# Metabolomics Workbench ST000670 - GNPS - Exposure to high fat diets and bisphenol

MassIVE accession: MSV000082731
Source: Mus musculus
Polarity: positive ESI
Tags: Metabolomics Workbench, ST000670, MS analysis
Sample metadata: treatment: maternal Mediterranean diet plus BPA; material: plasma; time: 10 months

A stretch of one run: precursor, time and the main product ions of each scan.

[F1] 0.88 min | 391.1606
{121.0296, 1}, {149.0219, 22}, {167.0335, 5}, {175.0143, 5}
{225.0529, 2}, {227.0466, 4}, {243.0646, 4}, {257.0573, 13}
{269.0462, 1}, {279.1567, 1}, {283.1001, 1}, {287.0553, 3}
{305.0684, 5}, {312.1198, 2}, {313.1200, 100}, {328.2644, 1}
{331.0453, 13}, {346.0147, 2}, {369.1820, 91}, {373.1772, 4}
{386.2063, 12}, {391.1644, 77}

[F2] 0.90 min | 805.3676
{119.0852, 3}, {133.0645, 6}, {135.0796, 7}, {281.1377, 11}
{391.1732, 13}, {397.1984, 1}, {407.1831, 1}, {415.2115, 60}
{421.2053, 1}, {432.2394, 4}, {437.1936, 100}, {453.1630, 1}
{805.3663, 18}

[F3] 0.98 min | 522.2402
{260.9922, 5}, {337.0240, 9}, {393.0861, 31}, {449.1481, 100}
{453.1450, 1}, {466.1757, 2}, {505.2189, 2}, {509.2070, 2}
{514.3168, 4}, {514.3952, 3}, {522.2397, 12}

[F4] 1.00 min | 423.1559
{251.1279, 19}, {346.0235, 2}, {350.1041, 3}, {351.1149, 2}
{385.1977, 6}, {402.2297, 3}, {406.1616, 11}, {406.8148, 2}
{406.9642, 3}, {407.1282, 6}, {407.1833, 100}, {423.1592, 79}

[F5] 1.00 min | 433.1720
{69.0351, 4}, {85.0388, 2}, {107.0878, 4}, {108.0879, 7}
{117.0714, 2}, {118.0749, 2}, {119.0853, 88}, {120.0885, 49}
{129.0556, 5}, {133.0653, 23}, {134.0687, 11}, {135.0798, 28}
{136.0819, 9}, {136.0916, 2}, {145.1055, 4}, {147.0630, 2}
{152.0797, 1}, {281.1357, 9}, {281.2273, 4}, {282.1425, 13}
{282.1701, 2}, {295.1177, 4}, {342.1364, 4}, {346.0167, 5}
{350.0579, 2}, {385.2009, 8}, {406.1603, 22}, {407.1215, 4}
{407.1591, 6}, {407.1820, 52}, {415.1969, 6}, {416.2146, 100}
{416.2507, 2}, {423.1583, 95}, {423.2000, 11}, {423.3319, 2}

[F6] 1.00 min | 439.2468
{111.0412, 2}, {115.0522, 2}, {119.0866, 28}, {119.1018, 4}
{133.0651, 9}, {134.0682, 7}, {135.0819, 6}, {136.0860, 8}
{147.0604, 2}, {194.0758, 1}, {261.1088, 18}, {263.1342, 1}
{273.0650, 3}, {281.1378, 8}, {281.1591, 8}, {282.1439, 17}
{292.9928, 5}, {346.0110, 7}, {350.1034, 10}, {388.3659, 1}
{398.2209, 5}, {406.1646, 8}, {407.1840, 39}, {415.2213, 2}
{416.2152, 100}, {423.1582, 47}, {423.1890, 12}, {423.3188, 5}
{433.1584, 5}, {433.2440, 18}, {433.3009, 3}

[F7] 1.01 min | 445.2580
{59.0631, 2}, {119.0837, 13}, {120.0896, 5}, {135.0794, 5}
{187.1132, 2}, {202.9652, 2}, {227.0511, 5}, {247.1357, 9}
{263.1306, 29}, {282.1417, 5}, {344.1296, 8}, {397.2013, 46}
{400.1935, 3}, {407.1729, 6}, {416.2164, 11}, {428.2090, 2}
{428.2478, 3}, {433.2377, 5}, {439.1867, 7}, {439.1976, 7}
{439.2188, 5}, {439.2454, 5}, {442.2599, 100}, {442.3000, 14}
{442.3185, 3}, {442.3390, 5}, {445.2577, 40}

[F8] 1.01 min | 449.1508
{133.0649, 7}, {263.1296, 34}, {337.0219, 20}, {344.1364, 28}
{377.2488, 4}, {393.0821, 4}, {393.0914, 23}, {397.2084, 59}
{400.2119, 13}, {416.2155, 60}, {423.1649, 26}, {428.2128, 22}
{439.1744, 4}, {439.1956, 25}, {439.2173, 9}, {442.2604, 100}
{442.2974, 31}, {445.2458, 54}, {445.2732, 47}, {449.1525, 29}

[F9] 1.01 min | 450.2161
{117.0718, 4}, {119.0855, 100}, {119.1074, 3}, {135.0804, 25}
{263.1186, 27}, {295.2203, 3}, {303.0036, 9}, {313.2387, 2}
{337.0180, 4}, {337.0328, 14}, {349.0964, 10}, {393.0849, 11}
{397.1978, 19}, {405.1571, 7}, {407.1778, 5}, {423.1591, 8}
{433.1785, 80}, {439.2646, 11}, {442.2544, 38}, {442.2853, 17}
{445.2674, 17}, {445.3406, 6}, {450.2162, 56}

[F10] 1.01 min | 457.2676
{59.0622, 100}, {88.1096, 4}, {88.1196, 2}, {89.1107, 2}
{117.0699, 2}, {119.0845, 55}, {133.1018, 27}, {135.0783, 13}
{147.1178, 3}, {156.1410, 6}, {161.1309, 71}, {175.0154, 12}
{293.0374, 12}, {349.1105, 17}, {355.2143, 25}, {373.2189, 4}
{433.1878, 14}, {440.2665, 14}, {442.2929, 9}, {450.1967, 36}
{450.2281, 24}, {450.2746, 10}, {450.2948, 67}

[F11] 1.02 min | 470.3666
{57.0705, 4}, {88.1129, 4}, {89.0624, 5}, {102.1240, 6}
{117.0913, 2}, {119.0843, 3}, {133.0609, 7}, {133.0842, 9}
{133.1026, 7}, {159.1179, 9}, {161.1302, 27}, {161.1440, 9}
{175.1181, 8}, {177.1185, 16}, {184.0699, 15}, {198.9886, 6}
{203.1291, 6}, {277.2122, 2}, {295.2256, 2}, {327.2000, 4}
{355.2088, 3}, {429.1339, 9}, {433.1731, 30}, {435.2435, 18}
{440.2680, 15}, {442.2567, 9}, {450.2161, 10}, {450.2916, 36}
{453.2973, 12}, {453.3449, 46}, {457.1646, 66}, {457.2437, 63}
{457.2686, 100}, {457.2941, 29}, {457.3416, 9}, {470.3635, 64}

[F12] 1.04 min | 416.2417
{83.0479, 2}, {119.0844, 45}, {120.0880, 13}, {129.0554, 1}
{129.0665, 1}, {133.0640, 4}, {135.0803, 4}, {136.0823, 2}
{145.1015, 1}, {147.0744, 2}, {157.0998, 2}, {159.1122, 1}
{173.0972, 1}, {175.0148, 2}, {175.0586, 5}, {185.1284, 1}
{227.0448, 8}, {235.1479, 4}, {253.1533, 1}, {259.0745, 2}
{265.1397, 5}, {278.0910, 4}, {279.1249, 4}, {281.2506, 1}
{283.1063, 5}, {287.0672, 11}, {287.0891, 1}, {299.2560, 4}
{315.1358, 2}, {343.1299, 72}, {352.1639, 2}, {369.0064, 1}
{371.1870, 2}, {371.2090, 4}, {399.1931, 100}, {399.3424, 2}

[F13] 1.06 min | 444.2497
{59.0639, 9}, {119.0845, 100}, {135.0797, 9}, {175.0601, 15}
{187.1487, 7}, {205.1598, 7}, {223.1679, 16}, {235.1456, 16}
{257.1900, 11}, {264.1295, 11}, {265.1305, 8}, {279.1214, 14}
{279.1539, 8}, {293.1335, 17}, {295.2264, 7}, {319.2683, 18}
{343.1316, 24}, {359.2921, 18}, {365.3168, 7}, {373.3058, 15}
{383.2925, 59}, {391.2766, 14}, {399.1907, 11}, {399.2121, 50}
{399.2647, 8}, {401.2037, 8}, {401.3006, 64}, {409.2191, 8}
{416.2110, 10}, {419.3149, 61}, {427.2143, 55}, {436.1588, 55}
{436.1859, 7}, {436.2501, 8}, {436.3061, 10}, {436.3398, 49}

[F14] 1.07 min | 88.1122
{70.0676, 16}, {88.1130, 100}

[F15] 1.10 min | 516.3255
{59.0633, 1}, {102.1269, 2}, {119.0859, 1}, {146.9836, 1}
{184.0728, 21}, {285.2446, 3}, {311.2594, 3}, {415.2118, 3}
{450.2985, 6}, {450.3278, 1}, {457.2291, 3}, {460.2672, 3}
{468.3086, 100}, {468.3831, 1}, {499.2586, 1}

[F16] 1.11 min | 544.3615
{88.1121, 18}, {119.0854, 3}, {130.0973, 1}, {133.0842, 2}
{184.0739, 23}, {185.0798, 3}, {261.1104, 2}, {281.1382, 2}
{327.2009, 2}, {355.2867, 1}, {415.2004, 2}, {425.0986, 4}
{468.2996, 13}, {468.3363, 2}, {469.1176, 2}, {483.2406, 3}
{484.1095, 2}, {502.1198, 6}, {516.3087, 6}, {516.3278, 9}
{524.3047, 7}, {524.3196, 8}, {524.7218, 3}, {525.1891, 10}
{542.0139, 3}, {542.2135, 1}, {542.3199, 100}, {542.3796, 2}
{542.3965, 6}, {542.6220, 3}, {544.3608, 45}

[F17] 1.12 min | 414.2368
{69.0333, 5}, {83.0496, 2}, {88.1131, 2}, {95.0505, 9}
{119.0847, 28}, {129.0540, 7}, {131.0879, 3}, {133.0649, 14}
{135.0800, 6}, {143.0825, 4}, {157.1005, 10}, {159.0798, 9}
{159.1169, 5}, {171.1170, 2}, {173.1310, 9}, {175.1059, 3}
{183.1312, 8}, {185.1355, 4}, {187.1101, 5}, {199.1094, 4}
{201.1292, 15}, {205.0828, 3}, {215.1433, 30}, {218.9244, 5}
{219.1384, 7}, {247.1333, 11}, {257.0702, 8}, {263.1268, 100}
{313.1211, 63}, {313.2896, 4}, {369.1824, 18}, {373.1790, 7}
{386.2084, 20}, {386.3128, 9}, {397.1997, 60}, {414.2350, 46}

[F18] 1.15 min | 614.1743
{133.0878, 1}, {177.1107, 1}, {184.0735, 3}, {273.2525, 1}
{274.2730, 1}, {327.1940, 1}, {335.2490, 1}, {336.1230, 1}
{371.2145, 1}, {371.2310, 6}, {371.2610, 1}, {457.2445, 4}
{482.1609, 1}, {496.1588, 11}, {500.3049, 2}, {500.3207, 9}
{511.3495, 2}, {511.3849, 19}, {516.6613, 1}, {518.3245, 72}
{528.3154, 2}, {528.3403, 3}, {528.3726, 5}, {528.4081, 48}
{528.4565, 2}, {551.4484, 1}, {555.1674, 9}, {556.2921, 1}
{614.1815, 100}

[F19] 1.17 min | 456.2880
{59.0617, 14}, {60.0659, 3}, {60.0823, 2}, {88.1107, 2}
{88.1166, 1}, {98.0943, 1}, {119.0869, 2}, {133.0668, 3}
{135.0796, 4}, {156.1377, 26}, {159.1206, 1}, {171.1164, 1}
{173.0957, 3}, {183.1229, 1}, {207.1036, 10}, {208.1076, 2}
{233.1930, 1}, {263.1274, 38}, {264.1384, 3}, {395.9243, 1}
{397.2009, 85}, {398.2052, 19}, {398.3255, 33}, {421.2404, 1}
{425.3011, 2}, {442.2591, 22}, {442.3088, 4}, {442.3559, 2}
{456.2844, 100}

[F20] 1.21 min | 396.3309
{71.0854, 2}, {83.0894, 4}, {87.0491, 5}, {89.0616, 24}
{117.0959, 8}, {131.0764, 22}, {133.0832, 35}, {149.0235, 18}
{177.1166, 16}, {239.1489, 17}, {239.1634, 11}, {267.2422, 8}
{279.0968, 16}, {279.1598, 31}, {289.1753, 33}, {301.1415, 58}
{301.1646, 4}, {307.2207, 13}, {324.2198, 48}, {379.2871, 10}
{379.3080, 100}, {396.3307, 57}

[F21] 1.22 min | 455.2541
{59.0618, 100}, {133.0877, 1}, {229.2189, 9}, {273.1429, 5}
{283.1759, 5}, {301.1401, 5}, {379.3193, 4}, {395.2629, 6}
{419.1794, 37}, {419.2007, 9}, {419.3000, 6}, {423.2963, 4}
{423.3307, 17}, {440.2472, 6}, {440.2850, 12}, {440.3361, 24}
{440.3626, 37}, {455.2567, 36}

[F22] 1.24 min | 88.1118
{70.0660, 10}, {88.1122, 100}

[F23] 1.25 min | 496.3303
{104.1073, 6}, {106.1119, 1}, {125.0016, 4}, {175.1153, 1}
{184.0719, 34}, {185.0748, 9}, {186.0746, 3}, {283.1766, 5}
{419.2442, 1}, {434.2518, 4}, {434.2796, 1}, {449.2746, 1}
{464.3083, 4}, {476.7715, 1}, {478.3228, 100}, {478.3784, 1}
{482.2108, 4}, {482.3218, 34}, {482.4091, 5}, {496.3263, 66}

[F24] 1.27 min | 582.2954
{86.0950, 1}, {104.1084, 2}, {162.9557, 4}, {184.0726, 7}
{337.2692, 1}, {399.2322, 1}, {499.2204, 15}, {523.2203, 24}
{526.3273, 4}, {544.3406, 26}, {558.2965, 52}, {558.4347, 1}
{580.4667, 1}, {582.2957, 100}

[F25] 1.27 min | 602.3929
{104.1080, 2}, {125.0010, 2}, {162.9565, 1}, {184.0729, 26}
{499.2213, 4}, {523.2233, 17}, {526.3285, 4}, {542.3223, 2}
{544.3398, 100}, {558.2963, 16}, {582.2968, 61}, {602.3943, 8}

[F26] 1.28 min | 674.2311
{133.0848, 3}, {184.0708, 2}, {503.1678, 1}, {503.3028, 3}
{511.1743, 2}, {523.2183, 2}, {526.3265, 2}, {544.3384, 46}
{547.2210, 20}, {547.2531, 2}, {557.1639, 2}, {558.2859, 6}
{582.2971, 21}, {602.3326, 3}, {602.3796, 7}, {606.2951, 100}
{614.1830, 22}, {616.1747, 19}, {657.4735, 1}, {674.2296, 7}

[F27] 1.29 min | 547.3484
{124.9996, 3}, {184.0736, 51}, {185.0769, 14}, {186.0777, 3}
{527.3344, 12}, {529.3414, 1}, {543.5865, 1}, {544.3378, 1}
{545.3434, 100}, {547.3505, 31}

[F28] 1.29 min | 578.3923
{86.0962, 1}, {104.1077, 2}, {124.9998, 2}, {184.0731, 57}
{185.0773, 6}, {186.0769, 5}, {187.0787, 2}, {451.1648, 2}
{502.3299, 3}, {507.2431, 2}, {520.3413, 100}, {527.3356, 12}
{529.3417, 7}, {531.2469, 3}, {544.3553, 1}, {545.3429, 76}
{546.3437, 1}, {547.3489, 64}, {550.3433, 2}, {550.3891, 1}
{566.3271, 5}, {578.3885, 12}

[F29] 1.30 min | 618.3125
{104.1064, 1}, {184.0726, 42}, {186.0793, 2}, {337.2070, 1}
{451.1633, 1}, {473.1943, 3}, {502.2635, 2}, {502.3280, 6}
{507.2457, 2}, {520.3392, 100}, {527.3361, 2}, {531.2420, 4}
{545.3436, 40}, {546.3503, 2}, {547.3486, 33}, {558.2863, 8}
{559.1667, 3}, {566.3311, 6}, {578.3062, 2}, {578.3874, 9}
{590.3210, 10}, {616.2189, 2}, {618.3063, 49}

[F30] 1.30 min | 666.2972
{104.1067, 2}, {254.9942, 1}, {300.0523, 2}, {343.1955, 20}
{361.1999, 4}, {367.1975, 3}, {399.2147, 2}, {403.2558, 3}
{423.2233, 1}, {457.2061, 1}, {463.1992, 5}, {467.2009, 1}
{477.1835, 1}, {479.1815, 5}, {503.1924, 3}, {520.3425, 16}
{523.2191, 11}, {526.2607, 17}, {545.3474, 8}, {547.3448, 7}
{550.2599, 2}, {558.1644, 2}, {558.2618, 2}, {558.2842, 4}
{559.1708, 5}, {566.3132, 3}, {568.3437, 2}, {582.2890, 35}
{606.2894, 3}, {606.3013, 2}, {618.1824, 14}, {618.2695, 3}
{618.3096, 21}, {625.2679, 2}, {642.3057, 100}, {666.3006, 23}

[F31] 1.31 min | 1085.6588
{184.0724, 2}, {483.2509, 1}, {507.2495, 2}, {520.3391, 10}
{542.3226, 8}, {544.3397, 11}, {566.3212, 8}, {642.3060, 1}
{1063.6737, 100}, {1085.6577, 99}

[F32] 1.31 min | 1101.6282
{483.2476, 3}, {499.2201, 1}, {507.2475, 3}, {542.3232, 11}
{544.3411, 2}, {558.2946, 7}, {566.3226, 13}, {582.2954, 9}
{1061.6544, 1}, {1063.6698, 28}, {1085.6559, 100}, {1086.6582, 1}
{1101.6298, 56}

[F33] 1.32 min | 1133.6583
{507.2477, 6}, {531.2512, 1}, {542.3174, 2}, {566.3219, 23}
{590.3220, 6}, {1085.6477, 1}, {1109.6559, 100}, {1110.6677, 1}
{1133.6555, 62}

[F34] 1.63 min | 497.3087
{86.0972, 4}, {104.1077, 19}, {105.1104, 6}, {124.9997, 6}
{184.0735, 100}, {185.0764, 29}, {258.1099, 2}, {313.2746, 2}
{314.2773, 5}, {420.2589, 2}, {479.3334, 44}, {495.7584, 4}

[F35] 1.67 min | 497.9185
{86.0971, 3}, {104.1073, 13}, {105.1102, 4}, {124.9998, 9}
{166.0613, 1}, {184.0730, 100}, {185.0758, 19}, {186.0773, 7}
{258.1090, 2}, {313.2731, 6}, {314.2763, 2}, {419.2566, 1}
{478.3277, 7}, {479.3315, 15}, {480.3357, 12}, {496.3373, 10}

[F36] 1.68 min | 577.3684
{184.0719, 11}, {185.0768, 3}, {515.3148, 2}, {517.3646, 2}
{528.3081, 1}, {553.3503, 10}, {570.3621, 2}, {571.3590, 100}
{572.2441, 1}, {577.3708, 82}

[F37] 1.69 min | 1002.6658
{104.1063, 3}, {184.0739, 5}, {386.0563, 2}, {437.2032, 1}
{449.1959, 2}, {459.2491, 3}, {460.2478, 1}, {478.2587, 2}
{478.3294, 5}, {482.7344, 1}, {485.7811, 2}, {496.3372, 40}
{497.3428, 6}, {510.3462, 3}, {515.3129, 18}, {515.8176, 4}
{518.3202, 19}, {519.3184, 2}, {534.2933, 5}, {547.3680, 5}
{577.3741, 5}, {577.3937, 1}, {594.3060, 27}, {599.4454, 2}
{603.5067, 1}, {605.4229, 51}, {611.0261, 1}, {616.2985, 1}
{910.5444, 2}, {988.5375, 4}, {991.6039, 1}, {991.6705, 100}
{992.6714, 32}, {1002.6592, 26}

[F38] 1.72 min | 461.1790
{57.0714, 3}, {119.0829, 5}, {135.0767, 1}, {146.9869, 1}
{147.1142, 8}, {147.1267, 1}, {151.0182, 2}, {215.1384, 3}
{223.0505, 14}, {226.9873, 2}, {244.9990, 10}, {279.1135, 7}
{299.1875, 8}, {317.1952, 4}, {317.2082, 7}, {321.0261, 10}
{359.2414, 1}, {364.3279, 3}, {377.0898, 12}, {377.1447, 1}
{405.1222, 12}, {416.2084, 1}, {433.1506, 39}, {461.1849, 100}

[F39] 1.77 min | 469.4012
{89.0599, 7}, {90.0638, 1}, {133.0857, 16}, {134.0894, 5}
{151.0992, 1}, {177.1122, 10}, {178.1152, 3}, {195.1219, 4}
{239.1477, 3}, {240.1505, 2}, {283.1749, 100}, {284.1787, 47}
{451.3627, 13}, {452.3667, 24}

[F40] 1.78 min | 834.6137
{133.0845, 2}, {177.1114, 2}, {221.1379, 1}, {473.3456, 14}
{544.3378, 1}, {591.3599, 1}, {635.3865, 11}, {817.5853, 1}
{831.9369, 1}, {834.6161, 100}
